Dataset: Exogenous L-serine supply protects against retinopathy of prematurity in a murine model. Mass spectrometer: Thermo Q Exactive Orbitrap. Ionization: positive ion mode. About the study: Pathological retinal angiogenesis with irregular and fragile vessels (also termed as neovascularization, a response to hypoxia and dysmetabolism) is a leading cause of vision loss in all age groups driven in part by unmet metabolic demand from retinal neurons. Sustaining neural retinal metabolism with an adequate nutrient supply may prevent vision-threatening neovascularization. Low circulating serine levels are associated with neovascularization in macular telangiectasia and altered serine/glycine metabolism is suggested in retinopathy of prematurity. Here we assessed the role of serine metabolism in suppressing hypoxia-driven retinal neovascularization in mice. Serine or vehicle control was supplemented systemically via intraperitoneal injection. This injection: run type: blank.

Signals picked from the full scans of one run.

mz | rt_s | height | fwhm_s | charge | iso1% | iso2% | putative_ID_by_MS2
74.0606 | 692 | 1.4e5 | 15 | - | - | - |
120.0655 | 694 | 4.3e5 | 15 | 1 | 3 | - |
178.0082 | 695 | 7.9e4 | 10 | - | - | - |
170.0920 | 697 | 1.4e5 | 22 | 1 | 7 | - |
174.0868 | 699 | 6.9e4 | 46 | - | - | - |
103.9554 | 701 | 1.1e5 | 21 | - | - | - |
132.0654 | 704 | 5.6e5 | 13 | 1 | 4 | - |
86.0605 | 704 | 1.2e5 | 17 | - | - | - |
162.1120 | 709 | 3.6e6 | 11 | 1 | 7 | - | C7H16NO3+
128.9534 | 713 | 8.2e4 | 33 | - | - | - |
205.0812 | 715 | 9.8e4 | 14 | - | - | - |
276.1181 | 716 | 2.4e5 | 12 | 1 | 10 | - |
298.0999 | 716 | 5.9e4 | 12 | - | - | - |
132.0488 | 719 | 2.3e5 | 5 | - | - | - |
90.0553 | 723 | 1.4e6 | 12 | 1 | 2 | - |
158.1534 | 723 | 2.3e5 | 13 | 1 | 8 | - |
132.0763 | 724 | 6.6e7 | 11 | 1 | 5 | - |
133.0735 | 724 | 6.8e5 | 11 | 1 | 3 | - |
114.0662 | 724 | 4.9e5 | 11 | 1 | 3 | - |
252.1433 | 724 | 7.8e4 | 127 | 1 | 14 | - |
147.0103 | 724 | 6.3e4 | 25 | - | - | - |
147.1086 | 726 | 9.4e4 | 13 | - | - | - |
169.0577 | 727 | 1.0e6 | 10 | 1 | 3 | - |
132.1035 | 727 | 5.2e5 | 8 | 1 | 5 | - |
151.0473 | 727 | 1.4e5 | 10 | - | - | - |
130.0764 | 727 | 1.1e5 | 9 | - | - | - |
152.0312 | 727 | 7.8e4 | 10 | - | - | - |
185.0316 | 728 | 2.8e5 | 8 | 1 | 5 | 7 |
155.0421 | 728 | 1.3e5 | 10 | - | - | - |
191.0395 | 728 | 1.3e5 | 9 | - | - | - |
365.1043 | 728 | 7.1e4 | 12 | - | - | - |
147.0759 | 730 | 1.5e7 | 12 | 1 | 5 | - |
84.0448 | 730 | 3.8e6 | 12 | 1 | 4 | - |
103.9554 | 730 | 1.0e5 | 15 | - | - | - |
148.0729 | 730 | 9.0e4 | 12 | - | - | - |
130.0497 | 731 | 1.3e7 | 12 | 1 | 5 | - |
101.0712 | 731 | 2.4e5 | 12 | 1 | 4 | - |
102.0552 | 731 | 6.5e4 | 13 | - | - | - |
220.9246 | 731 | 6.3e4 | 12 | - | - | - |
133.0604 | 734 | 3.5e5 | 14 | 1 | 4 | - |
147.0441 | 734 | 1.1e5 | 10 | - | - | - |
142.9478 | 734 | 6.9e4 | 19 | - | - | - |
110.0272 | 739 | 2.9e5 | 10 | - | - | - |
129.0657 | 741 | 3.2e5 | 10 | 1 | 4 | - |
103.9553 | 741 | 1.2e5 | 15 | - | - | - |
217.1288 | 741 | 1.2e5 | 10 | 1 | 9 | - |
176.9610 | 749 | 5.3e5 | 52 | - | - | - |
200.9972 | 749 | 2.3e5 | 45 | - | - | - |
316.8936 | 749 | 7.6e4 | 33 | 1 | 11 | 9 |
256.9269 | 750 | 1.7e5 | 23 | - | - | - |
98.9845 | 750 | 1.0e5 | 23 | - | - | - |
336.8930 | 750 | 6.4e4 | 19 | - | - | - |
156.0763 | 752 | 2.0e6 | 33 | 1 | 6 | - | C6H9N3O2 [M+H]+
110.0714 | 752 | 7.3e5 | 33 | - | - | - |
118.0792 | 752 | 3.2e5 | 29 | - | - | - |
280.9633 | 752 | 1.2e5 | 19 | - | - | - |
165.0875 | 753 | 1.0e6 | 30 | - | - | - |
305.0969 | 753 | 2.7e5 | 10 | 1 | 11 | - |
148.0600 | 753 | 1.9e5 | 12 | 1 | 5 | - |
278.9089 | 753 | 6.5e4 | 33 | - | - | - |
258.1092 | 755 | 1.3e6 | 10 | 1 | 7 | 1 |
350.1547 | 755 | 1.1e5 | 11 | 1 | 15 | - |
103.9554 | 757 | 8.8e4 | 9 | - | - | - |
176.1025 | 759 | 3.3e5 | 12 | 1 | 5 | - |
146.1172 | 759 | 8.5e4 | 12 | - | - | - |
83.0609 | 760 | 1.2e5 | 36 | - | - | - |
88.0397 | 760 | 7.9e4 | 11 | - | - | - |
106.0501 | 761 | 8.0e5 | 12 | 1 | 3 | 1 |
110.0572 | 763 | 7.9e4 | 12 | - | - | - |
76.0398 | 764 | 9.3e5 | 11 | 1 | 2 | - |
278.1239 | 764 | 9.1e4 | 12 | 1 | 15 | - |
146.0920 | 767 | 8.9e5 | 11 | 1 | 4 | - |
189.1228 | 769 | 1.1e5 | 59 | - | - | - |
198.9428 | 769 | 7.6e4 | 57 | - | - | - |
118.0611 | 771 | 1.0e6 | 10 | 1 | 2 | - |
277.1021 | 774 | 1.1e6 | 11 | 1 | 9 | 1 |
103.9554 | 774 | 8.6e4 | 18 | - | - | - |
254.9380 | 778 | 9.7e4 | 56 | - | - | - |
160.1328 | 782 | 1.5e5 | 13 | 1 | 7 | - |
188.0368 | 783 | 6.0e4 | 382 | - | - | - |
103.9554 | 784 | 7.0e4 | 13 | - | - | - |
244.0393 | 787 | 7.9e4 | 19 | - | - | - |
142.0260 | 789 | 1.6e6 | 17 | 1 | 1 | 1 |
176.1024 | 789 | 1.3e6 | 10 | 1 | 5 | 1 | C6H13N3O3 [M+H]+
159.0759 | 789 | 1.2e6 | 10 | 1 | 5 | - |
164.0078 | 789 | 2.3e5 | 22 | - | - | - |
220.0030 | 789 | 2.1e5 | 21 | - | - | - |
283.0444 | 789 | 1.7e5 | 11 | 1 | 4 | - |
113.0710 | 789 | 1.1e5 | 10 | - | - | - |
343.0111 | 789 | 8.7e4 | 14 | - | - | - |
104.0707 | 793 | 8.5e6 | 11 | 1 | 0 | - |
87.0444 | 793 | 3.1e6 | 11 | 1 | 4 | - |
86.0605 | 793 | 2.8e6 | 11 | 1 | 4 | - |
105.0741 | 793 | 3.9e5 | 11 | 1 | 2 | - |
69.0340 | 793 | 2.5e5 | 11 | 1 | 4 | - |
80.0500 | 793 | 7.7e4 | 11 | - | - | - |
103.9554 | 801 | 8.0e4 | 8 | - | - | - |
427.0943 | 807 | 2.2e5 | 11 | 1 | 11 | 8 |
103.9554 | 807 | 8.0e4 | 11 | - | - | - |
291.1290 | 811 | 2.0e5 | 10 | 1 | 10 | - |
613.1577 | 822 | 7.0e5 | 8 | 1 | 18 | 5 |
307.0821 | 822 | 4.4e5 | 10 | - | - | - |
635.1396 | 822 | 1.3e5 | 10 | 1 | 21 | - |
184.1174 | 822 | 9.9e4 | 7 | 1 | 6 | - |
340.0269 | 822 | 6.8e4 | 22 | 1 | 8 | - |
262.0497 | 823 | 1.2e6 | 17 | 1 | 4 | 3 |
307.5839 | 823 | 8.0e4 | 8 | - | - | - |
184.0727 | 825 | 1.1e7 | 22 | 1 | 6 | 1 | C5H15NO4P+
203.0519 | 825 | 1.0e5 | 11 | - | - | - |
86.0969 | 826 | 1.4e5 | 43 | - | - | - |
124.9997 | 826 | 1.2e5 | 18 | - | - | - |
98.9845 | 826 | 8.9e4 | 26 | - | - | - |
103.9554 | 826 | 7.5e4 | 19 | - | - | - |
227.1131 | 830 | 2.9e5 | 11 | 1 | 10 | - |
206.0546 | 830 | 1.5e5 | 29 | - | - | - |
184.0271 | 830 | 8.3e4 | 10 | 1 | 6 | - |
223.0740 | 836 | 7.1e4 | 12 | - | - | - |
103.9554 | 843 | 7.5e4 | 12 | - | - | - |
399.1435 | 848 | 2.9e5 | 25 | 1 | 15 | 4 |
103.9554 | 851 | 9.7e4 | 28 | - | - | - |
142.9479 | 855 | 5.9e4 | 199 | - | - | - |
103.9554 | 876 | 7.7e4 | 7 | - | - | - |
220.9248 | 876 | 6.3e4 | 173 | - | - | - |
355.2873 | 877 | 1.3e5 | 8 | 1 | 8 | - |
103.9554 | 905 | 7.7e4 | 19 | - | - | - |
106.0865 | 907 | 1.8e5 | 30 | 1 | 5 | - |
90.0918 | 925 | 1.2e5 | 22 | - | - | - |
103.9554 | 927 | 8.0e4 | 21 | - | - | - |
224.0942 | 941 | 2.3e5 | 490 | - | - | - |
367.1337 | 943 | 1.2e5 | 7 | 1 | 15 | - |
344.0578 | 945 | 1.4e6 | 9 | 1 | 11 | 2 |
322.0759 | 945 | 1.1e6 | 9 | 1 | 11 | 1 |
360.0315 | 945 | 5.8e5 | 7 | 1 | 9 | 6 |
304.0654 | 945 | 1.1e5 | 9 | 1 | 11 | - |
366.0398 | 945 | 7.4e4 | 10 | 1 | 12 | - |
112.0507 | 946 | 1.5e5 | 561 | - | - | - |
103.9554 | 948 | 8.4e4 | 11 | - | - | - |
263.0818 | 964 | 9.5e4 | 119 | - | - | - |
103.9554 | 966 | 8.4e4 | 19 | - | - | - |
138.1051 | 968 | 9.2e4 | 22 | - | - | - |
103.9554 | 971 | 7.1e4 | 10 | - | - | - |
225.1261 | 971 | 6.9e4 | 275 | - | - | - |
130.0974 | 971 | 6.3e4 | 25 | - | - | - |
72.0813 | 974 | 2.5e5 | 178 | - | - | - |
297.0215 | 975 | 7.3e4 | 149 | - | - | - |
128.9534 | 978 | 7.6e4 | 137 | - | - | - |
229.0497 | 979 | 3.8e5 | 152 | 1 | 7 | 3 |
281.0475 | 979 | 1.9e5 | 135 | 1 | 6 | - |
263.0370 | 986 | 8.7e4 | 145 | - | - | - |
247.1080 | 988 | 7.7e4 | 52 | - | - | - |
239.0007 | 989 | 3.1e5 | 145 | 1 | 3 | - |
257.9319 | 1005 | 3.2e6 | 17 | 1 | 0 | 1 |
514.8574 | 1005 | 1.2e5 | 11 | - | - | - |
274.9584 | 1005 | 1.0e5 | 16 | - | - | - |
335.9091 | 1005 | 1.0e5 | 23 | 1 | 6 | - |
497.8308 | 1005 | 6.0e4 | 12 | - | - | - |
262.8873 | 1007 | 7.3e5 | 26 | - | - | - |
278.8613 | 1007 | 1.3e5 | 26 | - | - | - |
519.8128 | 1007 | 6.8e4 | 16 | - | - | - |
223.0446 | 1008 | 1.7e5 | 415 | - | - | - |
103.9554 | 1008 | 8.1e4 | 11 | - | - | - |
174.9721 | 1011 | 5.8e4 | 411 | - | - | - |
199.0083 | 1012 | 9.0e4 | 366 | - | - | - |
197.9879 | 1013 | 2.9e5 | 416 | - | - | - |
284.8693 | 1013 | 2.1e5 | 38 | - | - | - |
300.8432 | 1015 | 9.9e4 | 38 | - | - | - |
242.6412 | 1026 | 9.1e4 | 16 | 2 | 22 | - |
103.9554 | 1034 | 7.4e4 | 8 | - | - | - |
90.0918 | 1037 | 1.3e5 | 52 | - | - | - |
103.9554 | 1043 | 7.4e4 | 10 | - | - | - |
103.9554 | 1056 | 8.0e4 | 12 | - | - | - |
103.9554 | 1063 | 7.2e4 | 10 | - | - | - |
263.0369 | 1071 | 8.8e4 | 257 | - | - | - |
103.9554 | 1078 | 6.7e4 | 10 | - | - | - |
104.0877 | 1079 | 9.1e4 | 15 | - | - | - |
104.1261 | 1083 | 1.0e5 | 17 | - | - | - |
104.1071 | 1086 | 8.3e6 | 32 | 1 | 0 | - |
105.1104 | 1086 | 4.6e5 | 30 | 1 | 2 | - |
104.1260 | 1089 | 9.1e4 | 15 | 1 | 6 | - |
137.0706 | 1090 | 2.4e5 | 19 | - | - | - |
104.0880 | 1090 | 1.0e5 | 23 | 1 | 6 | - |
104.1268 | 1093 | 8.0e4 | 18 | - | - | - |
103.9554 | 1101 | 6.3e4 | 17 | - | - | - |
103.9554 | 1112 | 7.9e4 | 11 | - | - | - |
281.0475 | 1114 | 2.0e5 | 255 | - | - | - |
239.0006 | 1123 | 3.4e5 | 259 | 1 | 3 | - |
103.9554 | 1125 | 7.2e4 | 15 | - | - | - |
297.0214 | 1134 | 8.0e4 | 213 | - | - | - |
337.8981 | 1136 | 1.1e5 | 14 | - | - | - |
103.9554 | 1143 | 7.8e4 | 7 | - | - | - |
86.0968 | 1169 | 2.2e6 | 62 | 1 | 5 | - |
97.9917 | 1169 | 1.1e5 | 485 | - | - | - |
203.1497 | 1170 | 2.3e5 | 23 | - | - | - |
124.0869 | 1177 | 9.9e4 | 421 | - | - | - |
103.9554 | 1181 | 7.2e4 | 23 | - | - | - |
120.0475 | 1195 | 9.1e4 | 270 | - | - | - |
139.0176 | 1196 | 8.4e4 | 491 | - | - | - |
138.0578 | 1202 | 7.0e4 | 267 | - | - | - |
254.9745 | 1206 | 6.3e4 | 209 | - | - | - |
103.9554 | 1213 | 7.3e4 | 5 | - | - | - |
116.0707 | 1228 | 4.8e5 | 25 | - | - | - |
115.0867 | 1229 | 1.2e5 | 21 | - | - | - |
133.0969 | 1231 | 5.4e5 | 25 | 1 | 4 | 1 |
103.9554 | 1231 | 8.0e4 | 17 | - | - | - |
70.0657 | 1233 | 1.1e5 | 28 | - | - | - |
234.9171 | 1271 | 9.5e4 | 47 | - | - | - |
128.9533 | 1272 | 8.7e5 | 55 | - | - | - |
229.0496 | 1272 | 4.9e5 | 234 | 1 | 7 | - |
103.9554 | 1272 | 6.9e4 | 21 | - | - | - |
250.8909 | 1284 | 6.5e4 | 37 | - | - | - |
103.9554 | 1290 | 6.7e4 | 18 | - | - | - |
263.0817 | 1291 | 6.9e4 | 70 | - | - | - |
176.8748 | 1293 | 1.1e6 | 13 | 1 | 1 | 20 |
298.8127 | 1293 | 1.3e5 | 11 | - | - | - |
216.8672 | 1293 | 7.6e4 | 15 | - | - | - |
338.8051 | 1294 | 7.2e4 | 13 | - | - | - |
282.8387 | 1296 | 1.5e5 | 20 | - | - | - |
94.9299 | 1297 | 8.8e5 | 39 | - | - | - |
96.9280 | 1297 | 1.3e5 | 36 | - | - | - |
322.8311 | 1297 | 1.0e5 | 24 | - | - | - |
160.9008 | 1306 | 2.4e6 | 31 | 1 | 1 | 13 |
266.8647 | 1306 | 3.8e5 | 27 | - | - | - |
80.9542 | 1306 | 8.4e4 | 25 | - | - | - |
103.9554 | 1306 | 7.2e4 | 13 | - | - | - |
144.9270 | 1307 | 8.0e6 | 18 | 1 | 1 | 8 |
78.9561 | 1307 | 1.4e6 | 25 | - | - | - |
250.8908 | 1307 | 8.7e5 | 14 | 1 | 3 | 6 |
200.8931 | 1307 | 2.4e5 | 22 | - | - | - |
306.8571 | 1307 | 2.1e5 | 33 | - | - | - |
356.8547 | 1307 | 1.9e5 | 14 | 1 | 4 | 7 |
128.9263 | 1307 | 1.2e5 | 10 | - | - | - |
396.8473 | 1307 | 1.1e5 | 15 | - | - | - |
87.0921 | 1307 | 8.8e4 | 9 | - | - | - |
334.8728 | 1307 | 7.7e4 | 13 | - | - | - |
128.9532 | 1309 | 1.2e7 | 14 | 1 | 1 | 1 |
234.9169 | 1309 | 8.4e5 | 13 | 1 | 2 | 1 |
168.9454 | 1309 | 7.4e5 | 13 | 1 | 1 | - |
184.9193 | 1309 | 6.7e5 | 15 | 1 | 1 | 6 |
290.8831 | 1309 | 4.7e5 | 14 | 1 | 2 | 7 |
274.9092 | 1309 | 4.0e5 | 11 | 1 | 2 | - |
340.8809 | 1309 | 1.4e5 | 11 | - | - | - |
372.8289 | 1309 | 9.7e4 | 39 | - | - | - |
144.8951 | 1309 | 7.6e4 | 13 | - | - | - |
144.9580 | 1309 | 6.9e4 | 12 | - | - | - |
224.9116 | 1309 | 6.4e4 | 15 | - | - | - |
208.9378 | 1309 | 6.1e4 | 13 | - | - | - |
412.8214 | 1309 | 5.8e4 | 38 | - | - | - |
128.9800 | 1311 | 8.2e4 | 9 | - | - | - |
144.8962 | 1311 | 6.7e4 | 8 | - | - | - |
103.9554 | 1319 | 6.5e4 | 23 | - | - | - |
84.9117 | 1329 | 6.8e4 | 29 | - | - | - |
130.0861 | 1341 | 3.9e5 | 19 | 1 | 5 | - |
147.1124 | 1343 | 6.4e5 | 21 | 1 | 5 | - |
84.0812 | 1344 | 2.8e5 | 21 | 1 | 5 | - |
90.0950 | 1344 | 9.0e4 | 19 | - | - | - |
103.9554 | 1344 | 5.8e4 | 11 | - | - | - |
155.1265 | 1346 | 2.0e5 | 18 | - | - | - |
137.1031 | 1346 | 1.1e5 | 18 | 1 | 10 | - |
175.1595 | 1351 | 6.2e4 | 25 | - | - | - |
175.1184 | 1354 | 7.0e6 | 26 | 1 | 7 | - | Arginine, C6H14N4O2 [M+H]+
158.0920 | 1354 | 9.4e4 | 25 | 1 | 7 | - |
116.0706 | 1354 | 6.7e4 | 30 | - | - | - |
176.1156 | 1355 | 8.5e4 | 25 | 1 | 6 | - |
130.0973 | 1357 | 8.8e4 | 26 | - | - | - |
138.1051 | 1357 | 5.8e4 | 23 | - | - | - |
185.1266 | 1358 | 5.4e6 | 26 | 1 | 0 | - |
184.1234 | 1358 | 2.2e5 | 25 | - | - | - |
175.0762 | 1358 | 6.4e4 | 23 | - | - | - |
103.9554 | 1358 | 6.2e4 | 29 | - | - | - |
103.9554 | 1387 | 6.0e4 | 12 | - | - | - |
189.1592 | 1390 | 1.5e5 | 35 | - | - | - |
246.1805 | 1398 | 7.7e5 | 24 | 1 | 10 | - |
161.1280 | 1398 | 4.2e5 | 26 | 1 | 7 | - |
103.9554 | 1400 | 6.1e4 | 24 | - | - | - |
103.9555 | 1415 | 6.0e4 | 10 | - | - | - |
103.9555 | 1437 | 6.3e4 | 19 | - | - | - |
103.9554 | 1489 | 6.7e4 | 6 | - | - | - |
175.1437 | 1498 | 8.6e4 | 55 | - | - | - |
103.9555 | 1500 | 6.2e4 | 44 | - | - | - |
72.0813 | 1513 | 3.6e5 | 727 | - | - | - |
103.9554 | 1544 | 6.1e4 | 12 | - | - | - |
103.9554 | 1552 | 6.1e4 | 7 | - | - | - |
74.0970 | 1629 | 1.3e6 | 917 | - | - | - |
